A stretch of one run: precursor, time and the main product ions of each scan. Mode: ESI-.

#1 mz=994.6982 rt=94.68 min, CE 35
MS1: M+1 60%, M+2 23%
productMz: [634.704, 796.651, 947.087, 947.727, 958.600, 959.362]
intensity: [102, 339, 396, 127, 10000, 112]

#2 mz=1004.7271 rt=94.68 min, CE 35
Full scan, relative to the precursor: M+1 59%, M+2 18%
productMz: [438.396, 543.892, 565.893, 583.727, 615.771, 641.968, 717.202, 774.138, 776.401, 789.159, 806.446, 807.919, 825.197, 947.355, 961.519, 966.082, 969.715, 985.823]
intensity: [991, 1289, 532, 1201, 652, 307, 303, 2087, 1467, 304, 2091, 521, 533, 1038, 567, 2133, 10000, 2261]

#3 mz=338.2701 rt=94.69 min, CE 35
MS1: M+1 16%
productMz: [130.002, 183.041, 294.318, 320.306, 321.239]
intensity: [10000, 607, 932, 366, 173]

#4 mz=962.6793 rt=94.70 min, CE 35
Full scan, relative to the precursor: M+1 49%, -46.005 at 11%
productMz: [278.337, 279.215, 423.387, 469.567, 511.882, 514.482, 519.376, 535.602, 637.620, 835.408, 839.718, 845.279, 847.753, 875.782, 897.503, 905.269, 920.319, 926.898, 944.584, 945.667]
intensity: [2537, 7480, 7734, 7524, 2266, 1642, 5742, 10000, 2783, 2549, 3879, 1411, 4155, 6743, 8320, 3665, 5649, 1660, 5913, 1289]

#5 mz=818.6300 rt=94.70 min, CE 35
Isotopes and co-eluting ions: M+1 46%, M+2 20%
productMz: [339.309, 391.375, 408.347, 436.430, 438.125, 456.516, 462.548, 487.753, 502.400, 503.038, 546.605, 576.508, 585.621, 620.825, 692.498, 732.112, 739.066, 755.861, 758.430, 762.028, 772.385, 780.595, 782.583]
intensity: [273, 384, 543, 150, 110, 229, 676, 339, 518, 331, 743, 163, 239, 820, 242, 667, 246, 187, 203, 174, 188, 664, 10000]

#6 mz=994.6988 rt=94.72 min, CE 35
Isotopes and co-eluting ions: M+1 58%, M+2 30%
productMz: [778.455, 796.554, 947.459, 958.699]
intensity: [221, 390, 463, 10000]

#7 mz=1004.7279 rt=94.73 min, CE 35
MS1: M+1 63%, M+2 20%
productMz: [420.337, 645.949, 683.773, 685.416, 763.688, 774.334, 807.563, 917.747, 925.971, 947.641, 959.642, 969.085, 969.709]
intensity: [1248, 1472, 1046, 1490, 3269, 1731, 1008, 1533, 995, 1054, 624, 2571, 10000]

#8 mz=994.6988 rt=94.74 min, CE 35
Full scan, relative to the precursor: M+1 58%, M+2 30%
productMz: [634.693, 778.600, 779.517, 796.678, 797.680, 958.612, 959.696]
intensity: [177, 221, 133, 294, 250, 10000, 7598]

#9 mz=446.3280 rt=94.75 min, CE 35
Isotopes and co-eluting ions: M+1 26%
productMz: [147.021, 163.974, 278.264, 280.220, 296.353, 298.352, 356.699, 389.208, 401.479, 402.214, 427.379, 428.456]
intensity: [2283, 10000, 2881, 1714, 464, 2185, 163, 167, 189, 103, 392, 577]

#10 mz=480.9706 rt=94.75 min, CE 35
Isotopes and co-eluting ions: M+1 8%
productMz: [152.990, 157.073, 168.945, 213.925, 218.981, 219.893, 230.069, 231.012, 255.213, 281.003, 282.252, 283.275, 287.099, 303.335, 305.197, 309.297, 311.926, 321.334, 331.055, 331.973, 337.100, 351.432, 396.406, 412.429, 413.774, 419.213, 422.392, 427.043, 436.334, 437.331, 442.081, 443.282, 444.464, 446.251, 449.210, 462.330]
intensity: [112, 167, 5444, 253, 2211, 141, 138, 1459, 4023, 10000, 316, 674, 167, 187, 385, 135, 320, 155, 7993, 443, 121, 116, 246, 335, 142, 680, 145, 155, 1020, 1117, 186, 267, 996, 121, 175, 582]

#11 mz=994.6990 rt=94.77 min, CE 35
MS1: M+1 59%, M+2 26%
productMz: [778.621, 796.593, 947.454, 958.567]
intensity: [286, 367, 388, 10000]

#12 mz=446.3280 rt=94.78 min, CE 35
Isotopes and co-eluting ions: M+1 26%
productMz: [147.029, 163.978, 278.336, 280.348, 298.304, 385.470, 427.364, 428.468]
intensity: [2128, 10000, 2742, 2242, 2532, 110, 103, 381]

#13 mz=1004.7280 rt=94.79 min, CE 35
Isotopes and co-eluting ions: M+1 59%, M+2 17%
productMz: [389.470, 393.755, 409.411, 497.664, 526.324, 727.731, 759.440, 789.590, 807.365, 826.934, 833.815, 864.908, 874.412, 950.032, 968.406, 969.635]
intensity: [880, 812, 675, 1453, 787, 640, 1235, 2462, 1891, 672, 500, 1787, 1719, 430, 2495, 10000]

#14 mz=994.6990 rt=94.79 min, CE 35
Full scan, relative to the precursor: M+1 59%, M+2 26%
productMz: [778.583, 779.571, 796.682, 797.662, 931.095, 958.568, 959.668]
intensity: [358, 193, 193, 102, 247, 10000, 8096]

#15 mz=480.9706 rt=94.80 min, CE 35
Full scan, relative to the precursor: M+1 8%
productMz: [138.044, 168.983, 169.955, 195.853, 214.792, 219.010, 230.910, 255.286, 269.152, 281.113, 281.945, 283.319, 284.341, 297.365, 311.260, 330.998, 332.187, 395.768, 400.473, 408.218, 412.439, 419.423, 422.274, 423.462, 433.508, 434.678, 435.505, 436.304, 437.291, 444.273, 445.372, 462.232, 463.389, 465.286, 479.271]
intensity: [117, 2825, 267, 204, 219, 2450, 1082, 4885, 408, 10000, 280, 765, 497, 296, 420, 7451, 121, 138, 103, 196, 654, 220, 271, 161, 103, 594, 392, 596, 795, 735, 759, 374, 1345, 400, 146]

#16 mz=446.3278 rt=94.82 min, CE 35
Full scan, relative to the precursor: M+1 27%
productMz: [147.026, 163.990, 166.117, 280.308, 296.363, 310.339, 410.208, 427.340, 428.395]
intensity: [2156, 10000, 124, 2078, 173, 108, 139, 113, 271]

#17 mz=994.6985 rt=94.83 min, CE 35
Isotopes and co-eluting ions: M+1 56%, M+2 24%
productMz: [778.568, 796.842, 797.667, 958.606, 959.590]
intensity: [298, 170, 122, 10000, 5669]

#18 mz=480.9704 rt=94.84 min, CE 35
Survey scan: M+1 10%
productMz: [152.007, 168.936, 201.042, 218.914, 231.096, 255.240, 256.313, 269.068, 281.021, 281.970, 284.340, 331.027, 375.315, 375.981, 386.120, 405.717, 408.281, 413.438, 416.264, 419.508, 431.275, 434.339, 435.412, 436.313, 437.463, 443.255, 444.422, 445.395, 448.274, 449.802, 462.557, 463.432, 464.431]
intensity: [165, 4482, 172, 1207, 578, 2140, 822, 463, 10000, 168, 235, 6250, 101, 132, 135, 122, 106, 360, 101, 665, 186, 131, 431, 277, 677, 157, 118, 349, 131, 134, 509, 621, 135]

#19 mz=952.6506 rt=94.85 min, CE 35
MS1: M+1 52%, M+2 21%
productMz: [736.875, 754.627, 916.563]
intensity: [140, 213, 10000]

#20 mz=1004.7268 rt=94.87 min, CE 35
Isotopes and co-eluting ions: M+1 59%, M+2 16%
productMz: [462.443, 563.301, 577.391, 585.128, 616.559, 848.166, 886.854, 945.303, 958.083, 968.661, 977.191]
intensity: [1044, 542, 1925, 622, 954, 730, 178, 375, 948, 10000, 745]

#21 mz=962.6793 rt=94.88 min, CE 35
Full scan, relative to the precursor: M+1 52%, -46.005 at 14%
productMz: [353.268, 636.698, 680.179, 797.357, 800.118, 844.618, 917.046, 926.802, 943.859]
intensity: [4902, 10000, 3823, 8936, 6484, 2705, 5537, 3750, 5356]

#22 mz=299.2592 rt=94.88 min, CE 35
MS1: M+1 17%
productMz: [127.097, 141.032, 153.091, 155.146, 167.196, 169.091, 181.188, 223.248, 253.261, 278.231, 279.330, 281.286]
intensity: [312, 295, 132, 378, 119, 263, 104, 119, 6069, 212, 200, 10000]

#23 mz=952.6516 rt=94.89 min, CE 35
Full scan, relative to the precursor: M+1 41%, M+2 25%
productMz: [592.653, 736.702, 754.658, 916.533]
intensity: [133, 216, 450, 10000]

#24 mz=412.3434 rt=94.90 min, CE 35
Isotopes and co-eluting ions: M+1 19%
productMz: [130.054, 350.302, 366.434, 394.440]
intensity: [10000, 202, 1715, 1276]

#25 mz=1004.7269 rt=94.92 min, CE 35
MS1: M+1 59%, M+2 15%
productMz: [311.119, 363.414, 439.217, 644.557, 682.640, 806.515, 823.360, 874.362, 966.428, 968.688]
intensity: [452, 828, 232, 909, 299, 875, 359, 331, 1030, 10000]

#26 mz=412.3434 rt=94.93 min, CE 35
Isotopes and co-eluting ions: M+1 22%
productMz: [129.980, 366.339, 368.439, 394.416]
intensity: [10000, 1549, 3826, 787]

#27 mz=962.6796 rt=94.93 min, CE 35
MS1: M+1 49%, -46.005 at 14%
productMz: [620.000, 621.733, 780.464, 785.543, 799.739, 834.267, 854.405, 894.486, 900.316, 912.627]
intensity: [5703, 3569, 2986, 2661, 9014, 5049, 7388, 1868, 10000, 8916]

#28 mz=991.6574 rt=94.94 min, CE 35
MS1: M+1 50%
productMz: [422.463, 449.406, 545.409, 607.619, 653.340, 663.384, 672.842, 699.823, 911.727, 945.215, 953.690, 971.934, 973.549]
intensity: [346, 443, 347, 1814, 386, 251, 1453, 307, 309, 10000, 290, 305, 2698]

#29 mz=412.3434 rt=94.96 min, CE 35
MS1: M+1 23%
productMz: [129.963, 281.225, 366.434, 368.456, 394.370]
intensity: [10000, 107, 2089, 4175, 754]

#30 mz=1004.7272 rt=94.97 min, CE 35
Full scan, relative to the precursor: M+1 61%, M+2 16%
productMz: [674.330, 675.227, 792.583, 806.729, 916.499, 933.767, 968.609, 985.625, 986.990]
intensity: [290, 229, 520, 311, 170, 679, 10000, 249, 598]

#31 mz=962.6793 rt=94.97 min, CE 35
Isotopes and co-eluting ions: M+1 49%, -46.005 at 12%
productMz: [406.260, 473.512, 490.177, 492.339, 636.645, 637.506, 756.789, 797.771, 799.857, 832.793, 852.957, 916.557, 930.813, 938.718, 942.486, 944.653]
intensity: [2061, 2661, 1957, 1685, 9697, 5088, 1464, 10000, 4238, 1553, 1466, 3408, 1948, 1580, 3997, 7529]

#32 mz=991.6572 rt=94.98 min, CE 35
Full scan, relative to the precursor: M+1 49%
productMz: [397.385, 413.160, 506.274, 525.586, 584.651, 634.934, 653.298, 666.415, 667.178, 681.391, 689.239, 707.162, 733.254, 759.988, 792.963, 872.711, 916.484, 935.089, 945.329, 946.166, 972.048, 973.788]
intensity: [716, 864, 393, 974, 582, 1477, 481, 1383, 398, 856, 303, 488, 1128, 445, 176, 489, 500, 731, 10000, 429, 678, 1041]

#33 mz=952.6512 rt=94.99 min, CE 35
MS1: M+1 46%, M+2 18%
productMz: [592.642, 736.655, 754.626, 916.578]
intensity: [112, 185, 384, 10000]

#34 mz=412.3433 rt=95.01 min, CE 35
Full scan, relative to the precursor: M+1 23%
productMz: [129.991, 131.075, 366.426, 368.400, 394.386, 395.413]
intensity: [10000, 504, 1338, 3215, 682, 403]

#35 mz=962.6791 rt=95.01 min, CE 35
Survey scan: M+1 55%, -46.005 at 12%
productMz: [333.330, 353.255, 412.724, 449.491, 621.112, 622.375, 648.394, 717.653, 797.576, 919.903, 942.969, 945.745]
intensity: [4028, 1909, 2415, 2008, 5581, 2004, 1242, 1622, 2427, 3972, 7490, 10000]

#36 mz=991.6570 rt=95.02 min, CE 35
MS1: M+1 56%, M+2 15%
productMz: [309.372, 381.439, 397.293, 422.304, 526.362, 550.523, 556.682, 634.789, 648.378, 653.031, 663.785, 666.719, 667.615, 689.303, 691.606, 711.334, 743.911, 760.525, 767.702, 810.505, 897.553, 917.406, 945.381, 952.171, 952.842, 955.808, 973.235]
intensity: [587, 443, 413, 305, 489, 425, 240, 303, 192, 346, 239, 1140, 160, 1882, 271, 607, 240, 712, 176, 732, 506, 208, 10000, 350, 462, 663, 399]

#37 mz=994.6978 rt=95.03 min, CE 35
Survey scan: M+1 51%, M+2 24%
productMz: [427.396, 778.579, 779.497, 796.811, 797.669, 958.582, 959.647, 960.693]
intensity: [125, 238, 335, 143, 254, 5215, 10000, 2817]

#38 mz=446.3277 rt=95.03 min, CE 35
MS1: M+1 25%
productMz: [146.947, 148.002, 164.005, 165.091, 166.125, 278.269, 279.244, 280.313, 296.348, 298.289, 299.358, 389.356, 428.341, 429.485]
intensity: [1935, 137, 10000, 889, 109, 2168, 548, 1852, 231, 2256, 232, 276, 208, 189]

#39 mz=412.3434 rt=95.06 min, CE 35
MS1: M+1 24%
productMz: [130.015, 131.092, 366.411, 368.428, 394.461, 395.488]
intensity: [10000, 737, 1162, 2983, 635, 366]

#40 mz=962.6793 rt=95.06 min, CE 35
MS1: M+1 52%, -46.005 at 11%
productMz: [419.138, 469.351, 494.555, 526.289, 591.416, 599.628, 619.672, 641.507, 663.294, 669.368, 827.480, 883.205, 885.489, 919.261, 945.472]
intensity: [2130, 1581, 2764, 1680, 1835, 3262, 2239, 3054, 2312, 3054, 4285, 5933, 4714, 10000, 1077]

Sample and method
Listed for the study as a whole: food metagenome, blank sample
Acquired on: LTQ-FT (Thermo Fisher Scientific)
Run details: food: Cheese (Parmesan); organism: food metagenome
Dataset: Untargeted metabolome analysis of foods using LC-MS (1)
